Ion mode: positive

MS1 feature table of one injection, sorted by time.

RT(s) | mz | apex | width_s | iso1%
940 | 486.466 | 1.4e1 | 3 | -
940 | 636.589 | 5.7e1 | 10 | -
940 | 338.323 | 5.2e1 | 4 | 33
940 | 662.621 | 4.9e1 | 7 | -
940 | 688.615 | 4.0e1 | 18 | -
940 | 245.880 | 3.2e1 | 5 | -
940 | 561.470 | 2.5e1 | 6 | -
940 | 542.527 | 2.3e1 | 3 | -
940 | 665.608 | 2.0e1 | 4 | -
940 | 138.982 | 1.9e1 | 3 | -
940 | 384.333 | 1.5e1 | 7 | -
941 | 619.551 | 3.3e1 | 3 | -
941 | 603.510 | 3.3e1 | 3 | -
941 | 640.520 | 2.3e1 | 5 | -
941 | 110.021 | 1.1e1 | 9 | -
941 | 105.964 | 1.0e1 | 4 | -
941 | 638.614 | 4.6e1 | 3 | -
941 | 628.541 | 4.5e1 | 4 | -
941 | 625.589 | 2.1e1 | 3 | -
942 | 540.513 | 6.2e1 | 23 | -
942 | 650.602 | 5.3e1 | 10 | -
942 | 526.492 | 4.4e1 | 6 | -
942 | 560.491 | 3.7e1 | 7 | -
942 | 670.569 | 3.2e1 | 7 | -
942 | 441.270 | 2.2e1 | 6 | -
942 | 466.409 | 1.3e1 | 6 | -
942 | 676.626 | 4.3e1 | 5 | -
942 | 684.604 | 2.8e1 | 4 | -
942 | 705.647 | 2.5e1 | 4 | -
943 | 648.602 | 5.2e1 | 9 | -
943 | 605.535 | 3.9e1 | 10 | -
943 | 508.448 | 3.9e1 | 4 | -
943 | 600.503 | 3.8e1 | 5 | -
943 | 494.428 | 3.1e1 | 4 | -
943 | 532.449 | 3.0e1 | 5 | -
943 | 630.555 | 4.8e1 | 4 | -
943 | 593.541 | 4.7e1 | 14 | -
943 | 664.618 | 4.4e1 | 17 | -
943 | 690.639 | 3.5e1 | 8 | -
943 | 647.573 | 3.4e1 | 5 | -
943 | 535.478 | 3.0e1 | 4 | -
943 | 615.523 | 2.4e1 | 11 | -
943 | 273.156 | 2.4e1 | 5 | -
943 | 671.571 | 2.3e1 | 5 | -
943 | 470.452 | 1.8e1 | 3 | -
943 | 727.627 | 1.1e1 | 5 | -
944 | 568.548 | 6.4e1 | 6 | -
944 | 140.999 | 5.2e1 | 7 | -
944 | 661.602 | 2.8e1 | 4 | -
944 | 484.460 | 2.7e1 | 10 | -
944 | 616.535 | 5.2e1 | 20 | -
944 | 658.572 | 4.2e1 | 5 | 62
944 | 672.592 | 3.9e1 | 8 | -
944 | 103.962 | 2.4e1 | 9 | -
944 | 730.660 | 2.2e1 | 8 | -
945 | 577.518 | 4.6e1 | 10 | -
945 | 553.510 | 4.5e1 | 21 | -
945 | 568.406 | 2.6e1 | 4 | -
945 | 601.508 | 2.5e1 | 8 | -
945 | 713.630 | 1.0e1 | 5 | -
945 | 606.548 | 6.5e1 | 3 | -
945 | 638.604 | 4.6e1 | 3 | -
945 | 223.984 | 3.5e1 | 15 | -
945 | 706.650 | 3.2e1 | 4 | -
945 | 494.436 | 2.9e1 | 3 | -
945 | 138.982 | 1.7e1 | 7 | -
945 | 102.133 | 1.5e1 | 11 | -
945 | 717.649 | 1.2e1 | 3 | -
946 | 582.547 | 4.9e1 | 3 | -
946 | 512.479 | 4.9e1 | 7 | -
946 | 633.560 | 4.1e1 | 7 | -
946 | 674.605 | 3.8e1 | 3 | -
946 | 603.537 | 3.1e1 | 5 | -
946 | 518.437 | 2.7e1 | 11 | -
946 | 165.989 | 1.7e1 | 3 | -
946 | 579.527 | 4.8e1 | 3 | -
946 | 485.310 | 4.8e1 | 4 | -
946 | 507.240 | 4.1e1 | 8 | -
946 | 705.642 | 2.9e1 | 5 | -
946 | 497.467 | 1.9e1 | 3 | -
947 | 658.584 | 4.8e1 | 3 | -
947 | 558.461 | 3.5e1 | 4 | -
947 | 506.444 | 3.2e1 | 7 | -
947 | 663.605 | 3.0e1 | 11 | -
947 | 704.644 | 2.8e1 | 4 | -
947 | 839.423 | 2.0e1 | 8 | -
947 | 182.191 | 1.9e1 | 3 | -
947 | 644.570 | 4.9e1 | 5 | 62
947 | 595.557 | 4.7e1 | 5 | -
947 | 551.504 | 4.2e1 | 6 | -
947 | 975.494 | 3.9e1 | 7 | -
947 | 670.585 | 3.1e1 | 7 | -
947 | 730.634 | 2.4e1 | 5 | -
947 | 492.428 | 1.6e1 | 8 | -
947 | 507.438 | 1.5e1 | 8 | -
947 | 531.235 | 1.2e1 | 4 | -
947 | 114.020 | 1.0e1 | 8 | -
948 | 588.513 | 6.1e1 | 3 | 54
948 | 524.490 | 5.9e1 | 8 | -
948 | 624.596 | 5.7e1 | 7 | -
